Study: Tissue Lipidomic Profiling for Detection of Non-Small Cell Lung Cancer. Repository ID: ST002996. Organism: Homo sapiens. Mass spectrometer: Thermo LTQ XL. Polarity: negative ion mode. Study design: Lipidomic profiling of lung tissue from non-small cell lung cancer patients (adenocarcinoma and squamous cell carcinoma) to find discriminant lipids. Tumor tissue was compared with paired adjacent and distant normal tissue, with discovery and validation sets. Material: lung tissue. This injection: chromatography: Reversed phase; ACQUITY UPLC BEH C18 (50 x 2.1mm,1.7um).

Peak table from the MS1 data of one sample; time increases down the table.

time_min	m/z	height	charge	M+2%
3.23	165.018	1.1e5	-	-
3.23	237.026	1.1e5	-	-
3.23	159.974	7.5e4	-	-
3.23	1174.908	5.6e4	-	-
3.23	610.396	4.4e4	-	-
3.23	281.248	3.9e4	-	-
3.23	123.018	3.8e4	-	-
3.23	325.217	3.7e4	-	-
3.23	215.128	3.7e4	-	-
3.25	548.377	3.4e5	1	-
3.25	136.998	2.9e5	-	-
3.25	818.554	1.9e5	1	-
3.25	100.932	9.4e4	-	-
3.25	135.001	5.8e4	-	-
3.25	221.030	4.6e4	-	-
3.25	120.019	4.0e4	-	-
3.25	295.064	3.8e4	-	-
3.25	933.488	3.1e4	-	-
3.25	178.024	3.1e4	-	-
3.27	491.340	1.0e5	-	-
3.27	146.960	2.7e4	-	-
3.29	860.564	1.5e5	1	-
3.29	772.512	1.3e5	-	-
3.29	676.455	4.4e4	-	-
3.29	411.383	4.2e4	-	-
3.29	529.368	3.3e4	-	-
3.29	127.972	3.2e4	-	-
3.29	154.972	3.1e4	-	-
3.31	926.523	3.3e4	-	-
3.31	122.006	3.2e4	-	-
3.33	195.024	4.2e4	-	-
3.33	116.034	4.1e4	-	-
3.33	146.964	3.8e4	-	-
3.33	700.907	3.0e4	-	-
3.35	756.517	9.9e4	1	-
3.35	773.516	6.4e4	-	-
3.35	517.265	5.0e4	-	-
3.35	395.243	4.4e4	-	-
3.35	156.980	3.3e4	-	-
3.35	177.029	3.0e4	-	-
3.37	197.962	5.2e4	-	-
3.39	479.355	1.8e5	1	-
3.39	844.569	1.3e5	1	-
3.39	903.501	7.7e4	-	-
3.39	816.536	7.3e4	-	-
3.39	149.023	3.9e4	-	-
3.39	226.977	3.5e4	-	-
3.39	376.085	3.3e4	-	-
3.39	859.473	2.9e4	-	-
3.39	152.977	2.8e4	-	-
3.41	691.502	1.8e5	1	-
3.41	904.506	7.2e4	-	-
3.41	103.038	3.8e4	-	-
3.43	126.969	4.9e5	-	-
3.43	432.360	3.2e5	1	-
3.43	925.519	6.9e4	-	-
3.43	623.415	5.5e4	-	-
3.43	608.429	3.8e4	-	-
3.43	145.014	3.4e4	-	-
3.43	546.353	3.4e4	-	-
3.43	648.912	3.2e4	-	-
3.43	730.502	3.1e4	-	-
3.43	156.893	3.1e4	-	-
3.43	755.505	3.0e4	-	-
3.45	488.387	3.9e5	1	26
3.45	566.403	3.6e5	1	-
3.45	498.415	3.2e5	1	-
3.45	515.405	2.1e5	1	-
3.45	909.490	4.6e4	1	-
3.45	160.891	3.2e4	-	-
3.45	893.538	2.6e4	-	-
3.47	299.918	8.4e4	-	-
3.47	634.444	6.2e4	1	-
3.47	917.538	5.8e4	1	-
3.47	1139.668	3.1e4	-	-
3.49	868.520	2.6e5	1	11
3.49	519.381	7.4e4	1	-
3.49	843.557	4.5e4	-	-
3.49	179.045	4.0e4	-	-
3.49	835.473	3.5e4	-	-
3.49	762.452	3.4e4	-	-
3.49	144.065	3.1e4	-	-
3.51	717.517	2.1e5	1	12
3.51	407.168	4.8e4	-	-
3.51	884.564	3.9e4	-	-
3.51	166.014	3.1e4	-	-
3.51	804.515	2.8e4	-	-
3.53	901.543	7.9e4	1	-
3.53	127.997	4.3e4	-	-
3.53	190.887	3.4e4	-	-
3.53	183.003	3.2e4	-	-
3.53	214.845	3.0e4	-	-
3.55	636.460	5.1e5	1	12
3.55	879.502	1.6e5	1	19
3.55	608.392	1.4e5	1	-
3.55	763.510	4.6e4	-	-
3.55	500.377	4.4e4	-	-
3.55	149.982	2.8e4	-	-
3.55	779.484	2.7e4	-	-
3.55	504.413	2.7e4	-	-
